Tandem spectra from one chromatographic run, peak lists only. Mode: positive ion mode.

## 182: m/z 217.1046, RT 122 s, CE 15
58.0443 : 12
68.9937 : 9
87.0647 : 17
90.0360 : 9
114.9510 : 16
115.0566 : 10
130.8911 : 8
140.0327 : 12
143.0741 : 9
147.0781 : 17
150.9160 : 10
154.9448 : 9
157.1804 : 11
159.0618 : 12
171.2171 : 13
198.8277 : 11
201.0434 : 13
217.1042 : 100

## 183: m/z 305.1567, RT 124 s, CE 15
209.8712 : 1
244.9404 : 1
305.1567 : 100

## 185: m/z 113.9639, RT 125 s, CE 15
88.9366 : 89
89.0055 : 100
91.9481 : 67

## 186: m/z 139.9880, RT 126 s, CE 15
98.9615 : 100
99.2320 : 45
100.9574 : 52
102.0122 : 42
117.3938 : 55

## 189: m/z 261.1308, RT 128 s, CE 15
51.9884 : 2
84.0826 : 2
96.9594 : 1
115.0059 : 1
118.9207 : 2
123.1192 : 1
133.9129 : 2
146.9000 : 1
148.9099 : 1
180.9255 : 1
181.9147 : 1
186.0605 : 1
198.1564 : 1
200.9257 : 2
202.8589 : 2
212.9662 : 1
237.7432 : 1
261.1313 : 100

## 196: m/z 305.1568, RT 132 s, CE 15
305.1572 : 100

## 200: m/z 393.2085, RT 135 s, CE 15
393.2083 : 100

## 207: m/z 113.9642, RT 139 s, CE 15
61.1502 : 100
71.0719 : 94

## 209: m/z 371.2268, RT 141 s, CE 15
99.0422 : 66
149.9957 : 36
175.1205 : 100
202.1017 : 72
202.1110 : 37
212.8221 : 36
228.1223 : 45
240.8513 : 39
243.8573 : 37
250.9706 : 74
256.8116 : 64
265.8114 : 34
267.0012 : 41
269.8227 : 50
276.0874 : 39
311.8340 : 55
313.2172 : 53
329.8817 : 51

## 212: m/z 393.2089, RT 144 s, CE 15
393.2091 : 100

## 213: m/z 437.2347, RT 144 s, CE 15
437.2346 : 100

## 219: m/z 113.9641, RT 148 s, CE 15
54.0558 : 98
59.7839 : 40
67.8298 : 100
73.3623 : 31
80.6454 : 45
80.7387 : 29

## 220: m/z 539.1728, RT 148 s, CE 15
215.0893 : 4
276.8273 : 3
279.2407 : 4
307.2292 : 4
322.8636 : 9
329.9627 : 4
369.3635 : 3
371.4547 : 4
380.1277 : 3
397.0265 : 4
419.2240 : 29
442.7402 : 4
449.8944 : 4
520.1935 : 4
523.2632 : 37
523.2783 : 6
524.2668 : 7
539.1703 : 100

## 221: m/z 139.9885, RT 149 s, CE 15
60.9880 : 21
80.9736 : 28
98.9638 : 58
99.9636 : 33
100.9583 : 100
102.0129 : 25
114.9565 : 87

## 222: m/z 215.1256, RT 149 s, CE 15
96.9633 : 46
113.9709 : 19
114.0409 : 30
114.0605 : 17
133.9302 : 15
134.9415 : 21
135.9252 : 35
136.9310 : 70
145.0872 : 38
152.9534 : 65
160.0636 : 19
172.8921 : 21
174.9663 : 35
210.8698 : 18
215.1245 : 100

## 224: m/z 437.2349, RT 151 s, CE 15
437.2347 : 100

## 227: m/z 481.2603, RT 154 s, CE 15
481.2608 : 100

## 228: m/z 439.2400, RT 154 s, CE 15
117.0716 : 100
130.0830 : 38
152.9923 : 48
193.9030 : 38
212.9535 : 41
240.0953 : 50
253.8500 : 69
267.1019 : 47
275.2556 : 45
353.0582 : 71
358.8457 : 50
359.3094 : 91
361.7845 : 52
369.9314 : 47
373.7955 : 36
378.7782 : 60
406.8240 : 36
416.7996 : 59

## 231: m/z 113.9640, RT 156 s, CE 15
96.9606 : 55
102.2597 : 100

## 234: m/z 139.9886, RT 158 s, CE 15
98.9623 : 100
99.9612 : 55
100.9587 : 41
102.0134 : 22
116.9689 : 42
128.0258 : 72

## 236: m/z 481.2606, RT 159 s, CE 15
481.2608 : 100

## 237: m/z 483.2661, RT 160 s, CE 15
84.0806 : 2
180.8732 : 2
230.8563 : 2
245.1219 : 2
250.1579 : 2
271.3038 : 2
290.1617 : 2
297.8609 : 2
323.1071 : 2
345.2481 : 2
346.2458 : 1
382.1527 : 3
385.2146 : 2
432.9878 : 2
448.5025 : 2
461.9925 : 3
474.8257 : 2
483.2653 : 100

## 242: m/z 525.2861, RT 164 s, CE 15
525.2870 : 100

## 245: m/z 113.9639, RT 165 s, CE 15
60.9581 : 56
71.9146 : 100
83.8443 : 56

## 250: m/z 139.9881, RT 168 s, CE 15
77.8050 : 52
96.5479 : 48
98.9626 : 100
115.0533 : 68

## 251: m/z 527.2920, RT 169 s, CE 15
511.3453 : 1
527.2913 : 100

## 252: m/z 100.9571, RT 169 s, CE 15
87.5985 : 100

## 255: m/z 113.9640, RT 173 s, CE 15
59.7611 : 76
65.8571 : 100
93.1886 : 50
98.0072 : 41
103.3662 : 33

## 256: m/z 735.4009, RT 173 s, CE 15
84.0815 : 14
141.1106 : 7
166.1586 : 6
298.2012 : 44
299.2095 : 7
324.2197 : 4
429.1745 : 4
465.4753 : 5
474.1176 : 5
502.5630 : 5
525.4637 : 7
539.3384 : 4
581.3592 : 6
581.3796 : 12
582.3812 : 11
585.1815 : 5
624.8020 : 7
735.3993 : 100

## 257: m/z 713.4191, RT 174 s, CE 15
99.0433 : 21
102.0937 : 18
145.0489 : 14
159.0679 : 17
216.1251 : 45
260.1565 : 12
375.0470 : 16
468.9636 : 12
482.7608 : 12
499.2887 : 22
501.2997 : 14
509.7768 : 13
559.6774 : 16
653.6611 : 12
674.3399 : 14
685.1126 : 15
713.4162 : 100
713.4293 : 78

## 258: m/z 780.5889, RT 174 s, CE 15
129.0663 : 48
132.0796 : 30
211.0937 : 30
241.0862 : 39
310.1149 : 30
395.2068 : 30
459.2717 : 34
460.2634 : 50
521.3004 : 41
580.2404 : 40
616.2067 : 30
623.8192 : 34
652.0246 : 31
674.3320 : 31
701.1638 : 66
718.3682 : 100
746.0806 : 51
757.0238 : 92

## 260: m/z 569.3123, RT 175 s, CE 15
569.3123 : 100

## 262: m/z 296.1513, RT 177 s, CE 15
140.9224 : 30
145.0476 : 37
151.8697 : 35
154.0687 : 37
164.8767 : 31
170.9242 : 100
194.8795 : 48
194.9066 : 39
199.0311 : 44
203.9857 : 74
212.8801 : 35
214.9180 : 94
215.8926 : 28
231.1938 : 31
235.1070 : 30
260.2856 : 31
277.1490 : 69

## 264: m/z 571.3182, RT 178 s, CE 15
290.0593 : 2
321.7428 : 2
357.1476 : 2
389.7109 : 2
391.4788 : 3
397.0768 : 2
411.7711 : 3
416.0385 : 2
432.8356 : 2
460.7583 : 2
482.3006 : 2
495.8841 : 3
512.8023 : 2
514.9144 : 2
516.1536 : 3
541.3763 : 2
550.4166 : 3
571.3196 : 100

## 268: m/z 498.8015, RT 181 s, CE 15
99.0462 : 46
133.0761 : 63
158.9642 : 54
159.0682 : 91
193.0871 : 46
202.1069 : 59
216.1246 : 46
229.8928 : 83
239.2372 : 85
246.8243 : 100
262.9771 : 46
298.1944 : 83
314.2814 : 72
321.8314 : 87
403.8414 : 43
411.2883 : 46
485.2730 : 46
498.8015 : 89

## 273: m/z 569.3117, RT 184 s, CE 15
84.0825 : 2
107.8543 : 2
181.9166 : 2
194.0706 : 2
222.0228 : 1
259.7077 : 2
267.1929 : 2
290.9366 : 3
347.1670 : 3
363.8811 : 3
385.7579 : 2
406.7372 : 1
442.7775 : 1
455.9334 : 2
483.4934 : 2
513.5102 : 2
560.0945 : 2
569.3105 : 100

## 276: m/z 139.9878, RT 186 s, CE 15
98.9632 : 77
100.9587 : 38
102.0111 : 100
115.0541 : 65

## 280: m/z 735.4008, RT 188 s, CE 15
123.1147 : 8
124.1178 : 7
166.1580 : 8
167.1603 : 12
202.1076 : 14
210.1235 : 9
253.7693 : 13
261.1726 : 7
298.1970 : 9
298.2029 : 32
322.4024 : 10
580.6467 : 16
581.3719 : 16
581.3798 : 31
582.3866 : 8
604.7151 : 8
671.5707 : 8
735.4047 : 100

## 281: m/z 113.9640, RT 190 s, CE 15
97.3307 : 100

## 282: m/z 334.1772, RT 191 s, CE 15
62.9996 : 16
120.0571 : 100
120.9655 : 18
121.0977 : 12
123.1158 : 35
132.9028 : 14
145.0513 : 73
146.0737 : 14
164.8710 : 19
177.0543 : 17
202.1015 : 17
212.8290 : 13
229.8481 : 28
237.0135 : 25
249.0845 : 14
268.1756 : 29
316.0587 : 21
324.2157 : 13

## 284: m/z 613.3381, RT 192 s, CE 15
613.3378 : 100

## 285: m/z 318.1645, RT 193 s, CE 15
152.8847 : 30
174.0572 : 37
182.0444 : 49
183.8536 : 49
184.1361 : 76
185.8825 : 34
197.8888 : 58
198.8507 : 26
218.8719 : 29
218.8882 : 100
219.8844 : 37
221.8465 : 33
261.0290 : 79
272.0181 : 28
285.6903 : 57
290.9631 : 59
301.1538 : 30
318.1651 : 51

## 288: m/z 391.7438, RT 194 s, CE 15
145.0502 : 44
149.0225 : 56
149.0279 : 28
160.0528 : 19
165.0504 : 22
182.8806 : 38
202.1107 : 62
203.1107 : 23
227.1387 : 25
244.1987 : 27
246.1365 : 20
250.1550 : 31
284.1968 : 32
285.1810 : 100
309.7796 : 24
324.7545 : 59
356.8047 : 20
361.0158 : 21

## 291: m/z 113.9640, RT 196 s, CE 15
104.5149 : 100

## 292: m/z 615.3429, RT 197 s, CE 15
199.0989 : 1
433.7815 : 2
475.3540 : 2
525.2889 : 2
573.4389 : 2
594.2030 : 2
613.3383 : 2
615.3420 : 100

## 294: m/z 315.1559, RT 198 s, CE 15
101.0246 : 30
124.9912 : 33
152.0848 : 36
157.8977 : 74
164.1644 : 32
181.9753 : 40
183.0366 : 100
184.1830 : 36
189.0455 : 49
197.8793 : 39
204.0325 : 61
210.0746 : 49
214.8746 : 32
221.8535 : 48
258.8961 : 74
265.8307 : 30
274.7778 : 43
315.1579 : 42

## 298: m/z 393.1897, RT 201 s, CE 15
120.0838 : 3
147.9262 : 5
149.0227 : 4
169.9239 : 6
176.1051 : 4
213.1091 : 3
216.1252 : 4
257.1374 : 11
258.1409 : 4
284.1834 : 3
287.9829 : 5
311.1664 : 3
331.8676 : 4
335.1216 : 4
341.2200 : 4
353.8417 : 3
375.1860 : 3
393.1896 : 100

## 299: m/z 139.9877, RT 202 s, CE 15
98.9616 : 100
101.0127 : 47
103.9561 : 26

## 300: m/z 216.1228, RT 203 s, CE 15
98.9618 : 23
102.0937 : 53
116.9502 : 17
118.9213 : 100
131.0498 : 47
136.9286 : 45
136.9332 : 11
143.0734 : 56
143.0771 : 17
154.9420 : 27
156.0783 : 18
159.0671 : 55
186.0131 : 18
189.1080 : 20
192.9497 : 40
204.0835 : 18

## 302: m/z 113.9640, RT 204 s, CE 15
51.9486 : 83
54.0558 : 49
59.9876 : 24
72.0801 : 24
77.0859 : 49
78.0635 : 80
84.9245 : 100
87.0627 : 59
88.0506 : 32
107.1269 : 27
111.9108 : 39

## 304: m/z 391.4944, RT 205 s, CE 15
124.1079 : 31
129.8744 : 27
139.0170 : 28
147.0788 : 35
149.0248 : 29
159.0644 : 100
209.9353 : 29
214.8488 : 84
227.1379 : 30
264.9328 : 84
302.0172 : 30
330.2433 : 37
334.7998 : 26
334.8721 : 29
335.0760 : 41
337.0351 : 28
353.8253 : 28
356.8501 : 34

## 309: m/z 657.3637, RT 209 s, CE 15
328.8574 : 1
657.3639 : 100

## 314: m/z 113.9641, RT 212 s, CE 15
54.0139 : 41
58.9494 : 56
74.9811 : 38
75.0048 : 90
77.0076 : 40
77.0399 : 64
82.0037 : 56
83.9153 : 100
88.9365 : 67
100.0884 : 50

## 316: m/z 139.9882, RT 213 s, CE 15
97.9692 : 21
98.9587 : 100
99.9651 : 24
100.9564 : 21
102.0131 : 37
129.8479 : 26

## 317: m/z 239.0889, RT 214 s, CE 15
65.0386 : 70
105.0296 : 93
109.9818 : 38
116.9356 : 48
119.9506 : 100
126.9754 : 23
133.9031 : 35
137.8864 : 31
149.0721 : 17
153.0497 : 95
156.8953 : 27
171.0955 : 63
179.9302 : 38
181.9834 : 52
190.9376 : 28
200.8667 : 37
239.0905 : 17

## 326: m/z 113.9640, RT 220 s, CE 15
58.9522 : 46
61.0099 : 63
69.9534 : 100
77.0330 : 45
92.0207 : 37
92.8640 : 66
94.1091 : 66
104.0987 : 24
105.8870 : 25
107.0676 : 45
107.9397 : 29
108.9073 : 35
109.8871 : 23
110.8936 : 42

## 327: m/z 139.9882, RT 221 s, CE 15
60.9862 : 22
96.0785 : 25
98.9597 : 100
100.9551 : 43
101.9545 : 17
101.9620 : 39
102.0154 : 24
103.0471 : 17
122.1026 : 23

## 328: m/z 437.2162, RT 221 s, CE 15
111.0825 : 3
151.1191 : 2
194.1038 : 1
245.8030 : 2
257.1384 : 3
264.8631 : 1
274.0937 : 2
301.1616 : 8
302.1638 : 4
322.8670 : 1
327.3279 : 1
336.8287 : 1
338.7747 : 1
339.8308 : 2
380.6569 : 2
385.8241 : 3
389.2189 : 2
437.2159 : 100

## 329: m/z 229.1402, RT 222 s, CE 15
58.0709 : 32
86.9754 : 28
124.9202 : 26
130.8957 : 62
130.9013 : 26
132.9024 : 25
132.9066 : 100
134.0257 : 26
148.0892 : 31
154.0968 : 36
168.9273 : 25
169.9763 : 40
171.8094 : 23
172.9343 : 63
173.1295 : 34
173.9302 : 26
187.1038 : 30
212.8736 : 33

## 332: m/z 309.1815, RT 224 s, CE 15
67.0536 : 14
99.0459 : 39
102.0910 : 26
120.0591 : 80
122.0553 : 46
123.1181 : 42
156.8903 : 23
159.0634 : 16
162.1145 : 25
163.0312 : 20
202.1067 : 57
209.8715 : 100
209.8763 : 70
210.8800 : 22
211.8721 : 19
216.1233 : 79
227.8868 : 17
250.8991 : 33

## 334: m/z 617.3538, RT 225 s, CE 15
81.0690 : 18
84.0830 : 33
115.0375 : 13
159.0620 : 27
165.0481 : 14
202.0892 : 12
216.1210 : 80
217.1228 : 23
368.2267 : 21
416.2210 : 12
475.7849 : 12
512.7222 : 13
538.3370 : 12
581.3740 : 100
581.3912 : 30
582.3801 : 40
582.3928 : 12
617.3497 : 17

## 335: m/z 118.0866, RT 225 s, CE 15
118.0841 : 100

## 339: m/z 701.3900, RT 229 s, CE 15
701.3547 : 1
701.3907 : 100
701.7891 : 1

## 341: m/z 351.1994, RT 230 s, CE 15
83.0223 : 72
120.8838 : 65
152.9030 : 100
164.0745 : 79
169.0988 : 63
195.8861 : 37
201.1328 : 40
202.8566 : 37
203.8046 : 77
209.8734 : 42
235.1329 : 61
249.8378 : 61
262.0840 : 75
285.0058 : 44
294.1091 : 39
295.8387 : 89
297.8759 : 53
320.7548 : 44

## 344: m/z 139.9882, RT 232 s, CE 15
52.0146 : 53
54.9052 : 28
55.9847 : 53
57.9302 : 77
60.9606 : 100
74.9575 : 43
78.9584 : 35
79.0129 : 54
79.8955 : 40
91.1138 : 52
93.9770 : 37
97.9691 : 28
98.9607 : 22
102.1281 : 62
114.9487 : 46
120.0938 : 83
125.0376 : 50
132.0118 : 59

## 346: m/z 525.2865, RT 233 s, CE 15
128.9536 : 2
151.0412 : 5
275.9601 : 2
318.6859 : 4
324.2746 : 3
324.8180 : 3
326.8265 : 2
329.8120 : 3
365.1079 : 3
365.9638 : 2
392.3773 : 3
419.7190 : 3
427.0841 : 4
431.3042 : 2
467.3958 : 6
469.3549 : 4
493.2303 : 3
525.2845 : 100

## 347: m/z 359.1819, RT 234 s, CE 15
145.0162 : 68
145.0205 : 86
158.1565 : 57
161.0654 : 78
189.0437 : 88
196.0900 : 69
199.0897 : 43
206.8970 : 51
219.8277 : 73
227.1042 : 64
228.9363 : 47
262.1201 : 100
277.0907 : 65
277.0982 : 53
299.9730 : 51
306.8970 : 66
355.9473 : 42
359.1793 : 94

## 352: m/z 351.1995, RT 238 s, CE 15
64.9764 : 37
128.0923 : 33
129.0432 : 58
132.8997 : 40
144.0700 : 55
164.8726 : 39
187.8479 : 100
191.0618 : 30
198.9354 : 36
206.8863 : 36
210.9148 : 43
216.1261 : 76
217.0890 : 90
252.8414 : 58
258.8725 : 39
265.1281 : 70
266.9732 : 30
306.8019 : 30

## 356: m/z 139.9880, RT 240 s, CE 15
52.9044 : 60
58.0176 : 75
77.8892 : 38
87.9294 : 88
90.1099 : 46
97.9293 : 58
98.9620 : 81
100.9587 : 41
105.1182 : 94
105.9353 : 37
110.9815 : 73
112.0174 : 100
113.8402 : 48
119.8976 : 50
123.1356 : 94
126.1373 : 60
129.8560 : 33
134.0410 : 40

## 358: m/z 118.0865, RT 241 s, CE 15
64.7455 : 68
118.0858 : 100

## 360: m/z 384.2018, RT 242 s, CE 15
123.1168 : 59
133.9701 : 41
137.9891 : 52
176.8449 : 56
192.8635 : 80
198.8737 : 59
234.0982 : 72
239.8765 : 41
284.6862 : 37
293.8982 : 54
299.0271 : 59
308.8090 : 54
310.8748 : 87
318.7530 : 54
321.3045 : 61
325.2750 : 41
344.8478 : 59
384.2000 : 100

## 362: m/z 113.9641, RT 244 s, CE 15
62.9752 : 55
63.0013 : 36
76.8961 : 55
92.0090 : 66
106.9719 : 37
108.0411 : 100

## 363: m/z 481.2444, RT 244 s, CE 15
135.0672 : 3
174.9011 : 2
202.1075 : 2
257.8168 : 2
291.7515 : 2
298.1937 : 4
331.2066 : 2
333.7897 : 2
342.7910 : 2
345.1884 : 8
345.1969 : 7
346.1884 : 3
385.7858 : 2
399.3085 : 2
463.2328 : 4
471.1505 : 3
476.1867 : 2
481.2414 : 100

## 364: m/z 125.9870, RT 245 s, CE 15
109.0269 : 100

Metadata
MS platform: Waters SYNAPT G2-S
